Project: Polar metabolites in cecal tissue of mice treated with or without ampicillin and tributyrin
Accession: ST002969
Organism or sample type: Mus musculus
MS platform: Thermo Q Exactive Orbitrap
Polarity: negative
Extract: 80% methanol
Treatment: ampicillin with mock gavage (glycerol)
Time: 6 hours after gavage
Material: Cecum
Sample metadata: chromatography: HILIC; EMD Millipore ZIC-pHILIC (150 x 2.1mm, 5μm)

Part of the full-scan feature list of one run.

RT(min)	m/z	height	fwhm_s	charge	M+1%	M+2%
12.25	170.997	9.9e4	21	-	-	-
12.25	285.045	3.2e4	27	-	-	-
12.25	443.158	4.2e4	16	1	17	6
12.28	339.110	2.9e5	25	1	13	-
12.28	338.114	8.7e4	25	-	-	-
12.28	244.067	8.5e4	27	-	-	-
12.28	93.046	8.4e4	16	-	-	-
12.28	72.997	8.1e4	10	-	-	-
12.28	310.089	7.8e4	25	-	-	-
12.28	299.098	5.5e4	19	-	-	-
12.28	253.093	4.3e4	17	-	-	-
12.31	107.036	1.0e5	8	-	-	-
12.31	110.036	4.7e4	10	-	-	-
12.31	132.057	3.3e4	8	-	-	-
12.31	182.057	3.2e4	16	-	-	-
12.35	158.046	1.9e5	16	-	-	-
12.35	215.067	5.5e4	16	-	-	-
12.38	130.051	1.4e5	68	-	-	-
12.38	305.070	1.4e5	19	1	14	-
12.38	341.072	4.5e4	19	-	-	-
12.38	288.936	3.8e4	31	-	-	-
12.41	72.997	8.0e4	6	-	-	-
12.41	114.936	7.3e4	21	-	-	-
12.41	125.900	4.2e4	16	-	-	-
12.41	131.071	3.6e4	110	-	-	-
12.41	233.078	3.3e4	14	-	-	-
12.44	190.054	4.9e4	135	-	-	-
12.44	241.108	4.1e4	16	-	-	-
12.48	193.072	2.0e5	18	1	9	5
12.48	173.093	1.2e5	16	-	-	-
12.54	182.046	1.4e5	18	1	11	-
12.54	173.057	3.8e4	18	-	-	-
12.57	84.009	1.5e5	21	-	-	-
12.57	192.088	5.0e4	16	-	-	-
12.57	243.124	3.5e4	12	-	-	-
12.61	172.098	1.1e5	239	-	-	-
12.64	59.014	1.2e5	12	-	-	-
12.64	81.046	3.5e4	16	-	-	-
12.67	152.996	2.6e5	14	-	-	-
12.67	118.966	6.5e4	29	-	-	-
12.67	217.108	5.9e4	14	-	-	-
12.67	249.007	4.7e4	18	-	-	-
12.67	244.119	3.6e4	14	-	-	-
12.70	142.998	1.3e5	44	-	-	-
12.70	197.012	7.1e4	18	-	-	-
12.70	89.941	5.6e4	110	-	-	-
12.70	84.020	3.3e4	14	-	-	-
12.77	206.082	1.3e5	25	1	12	-
12.77	163.061	1.1e5	16	-	-	-
12.78	638.162	6.4e4	14	1	25	8
12.80	187.036	1.2e5	16	-	-	-
12.81	447.115	6.3e4	14	-	-	-
12.83	59.014	1.2e5	6	-	-	-
12.83	72.997	7.8e4	8	-	-	-
12.83	84.020	3.7e4	15	-	-	-
12.84	442.127	1.0e5	12	1	22	3
12.84	563.141	6.3e4	21	1	29	7
12.84	458.101	4.4e4	12	1	18	10
12.87	420.144	2.4e5	25	1	18	-
12.87	119.035	1.8e5	44	-	-	-
12.87	116.035	1.3e5	197	-	-	-
12.87	152.002	6.1e4	12	-	-	-
12.87	114.936	5.5e4	52	-	-	-
12.90	132.030	2.0e5	13	-	-	-
12.90	219.051	9.7e4	17	-	-	-
12.90	274.177	5.7e4	15	-	-	-
12.90	222.041	5.4e4	15	-	-	-
12.90	205.083	5.2e4	15	-	-	-
12.90	112.017	4.2e4	80	-	-	-
12.90	699.230	3.4e4	11	1	27	7
12.93	177.040	1.8e5	21	1	8	-
12.93	191.056	1.3e5	15	1	9	-
12.93	107.036	8.2e4	10	-	-	-
12.93	155.002	7.5e4	17	-	-	-
12.93	238.994	4.3e4	11	-	-	-
12.93	370.088	4.1e4	11	-	-	-
12.93	78.959	4.0e4	12	-	-	-
12.93	145.051	3.3e4	21	-	-	-
12.94	535.110	7.6e4	21	1	27	8
12.94	472.149	5.0e4	19	1	24	-
12.94	677.248	4.7e4	15	1	32	11
12.94	565.120	3.5e4	17	1	35	9
12.96	59.014	1.1e5	7	-	-	-
12.96	150.049	5.8e4	19	-	-	-
12.96	239.092	4.3e4	15	-	-	-
12.96	132.057	3.3e4	11	-	-	-
12.97	627.193	5.8e4	9	1	15	5
12.99	145.062	6.6e4	23	-	-	-
12.99	175.072	6.2e4	11	-	-	-
12.99	162.041	4.5e4	38	-	-	-
13.00	559.204	3.0e5	11	1	20	4
13.00	816.307	8.7e4	11	1	26	9
13.00	712.256	5.1e4	13	1	24	7
13.02	164.039	2.2e5	15	-	-	-
13.02	318.096	4.4e4	17	-	-	-
13.03	455.153	4.7e4	17	1	16	-
13.05	78.959	6.3e4	11	-	-	-
13.05	226.048	4.4e4	15	-	-	-
13.05	230.019	3.4e4	15	-	-	-
13.06	644.268	2.3e5	11	1	23	6
13.06	797.320	5.8e4	15	1	32	7
13.09	171.006	2.0e5	17	-	-	-
13.09	139.984	9.6e4	6	-	-	-
13.09	245.043	6.5e4	13	-	-	-
13.09	68.014	5.5e4	7	-	-	-
13.09	211.083	3.7e4	48	-	-	-
13.09	227.023	3.5e4	30	-	-	-
13.09	775.338	1.5e5	11	1	31	7
13.09	784.150	1.4e5	17	1	32	9
13.12	107.036	1.7e5	6	-	-	-
13.12	145.052	6.5e4	8	-	-	-
13.12	92.026	5.6e4	8	-	-	-
13.12	90.010	5.1e4	9	-	-	-
13.12	212.023	4.4e4	15	-	-	-
13.12	189.040	4.1e4	17	-	-	-
13.12	121.052	3.8e4	9	-	-	-
13.12	130.041	3.5e4	9	-	-	-
13.12	540.217	7.5e4	17	-	-	-
13.12	518.234	5.3e4	13	1	20	3
13.12	556.190	4.2e4	17	1	18	10
13.12	671.288	3.8e4	15	1	24	-
13.12	485.184	3.3e4	15	-	-	-
13.15	118.051	1.3e5	17	-	-	-
13.15	228.081	1.2e5	17	1	14	-
13.15	59.014	1.2e5	11	-	-	-
13.15	98.007	7.0e4	15	-	-	-
13.15	88.014	3.7e4	11	-	-	-
13.15	169.008	3.4e4	19	-	-	-
13.15	649.304	1.3e5	13	1	22	5
13.15	780.374	4.7e4	11	1	32	9
13.18	125.018	2.9e5	19	1	5	-
13.18	131.059	9.4e4	17	-	-	-
13.18	89.038	6.5e4	19	-	-	-
13.18	307.114	4.2e4	21	-	-	-
13.18	97.028	3.3e4	17	-	-	-
13.21	112.052	2.2e5	11	-	-	-
13.21	72.997	1.2e5	11	-	-	-
13.21	261.131	7.9e4	15	-	-	-
13.21	200.023	5.2e4	13	-	-	-
13.21	283.030	4.7e4	17	-	-	-
13.21	88.067	3.9e4	13	-	-	-
13.21	300.039	3.7e4	27	-	-	-
13.22	654.341	7.3e4	11	1	26	6
13.22	523.270	4.6e4	11	1	16	-
13.22	785.410	4.5e4	11	1	33	9
13.24	170.997	1.8e5	23	-	-	-
13.24	299.087	9.6e4	19	-	-	-
13.24	323.079	4.4e4	10	-	-	-
13.24	160.061	3.8e4	13	-	-	-
13.24	348.087	3.7e4	13	-	-	-
13.24	141.980	3.5e4	17	-	-	-
13.25	676.323	3.3e4	13	1	24	-
13.25	545.254	3.2e4	13	1	20	-
13.28	137.034	4.2e4	10	-	-	-
13.28	452.139	6.2e4	13	1	13	8
13.31	198.049	2.4e5	30	1	6	-
13.31	236.077	1.9e5	17	1	10	-
13.31	59.014	1.6e5	10	-	-	-
13.31	206.030	1.6e5	31	-	-	-
13.31	200.056	1.3e5	17	-	-	-
13.31	137.987	8.0e4	19	-	-	-
13.31	148.033	3.8e4	38	-	-	-
13.34	167.013	9.4e4	13	-	-	-
13.34	205.035	6.3e4	15	-	-	-
13.34	214.023	4.3e4	23	-	-	-
13.34	149.994	3.7e4	77	-	-	-
13.34	159.041	3.6e4	13	-	-	-
13.37	94.981	9.3e4	23	-	-	-
13.37	283.068	7.6e4	13	-	-	-
13.37	298.114	4.8e4	13	-	-	-
13.37	99.045	3.7e4	17	-	-	-
13.37	243.062	3.5e4	21	-	-	-
13.38	665.172	6.9e4	27	1	26	-
13.40	109.041	2.6e5	207	-	-	-
13.40	142.998	2.5e5	19	-	-	-
13.40	145.052	1.9e5	8	-	-	-
13.40	132.057	1.6e5	8	-	-	-
13.40	310.078	1.5e5	13	-	-	-
13.40	110.036	1.2e5	10	-	-	-
13.40	292.067	1.2e5	13	1	13	-
13.40	92.026	9.6e4	8	-	-	-
13.40	136.052	8.0e4	15	-	-	-
13.40	134.036	7.7e4	10	-	-	-
13.40	90.010	7.6e4	15	-	-	-
13.40	130.041	7.2e4	8	-	-	-
13.40	271.102	6.9e4	12	-	-	-
13.40	163.062	6.6e4	15	-	-	-
13.40	148.052	6.5e4	8	-	-	-
13.40	91.030	6.1e4	10	-	-	-
13.40	175.072	5.9e4	15	-	-	-
13.40	159.067	5.9e4	23	-	-	-
13.40	245.114	4.8e4	13	-	-	-
13.40	124.052	4.8e4	8	-	-	-
13.40	175.062	4.7e4	8	-	-	-
13.40	200.068	4.7e4	13	-	-	-
13.40	147.067	4.1e4	15	-	-	-
13.40	189.077	3.7e4	19	-	-	-
13.40	88.988	3.6e4	10	-	-	-
13.40	77.028	3.4e4	15	-	-	-
13.40	125.900	3.3e4	8	-	-	-
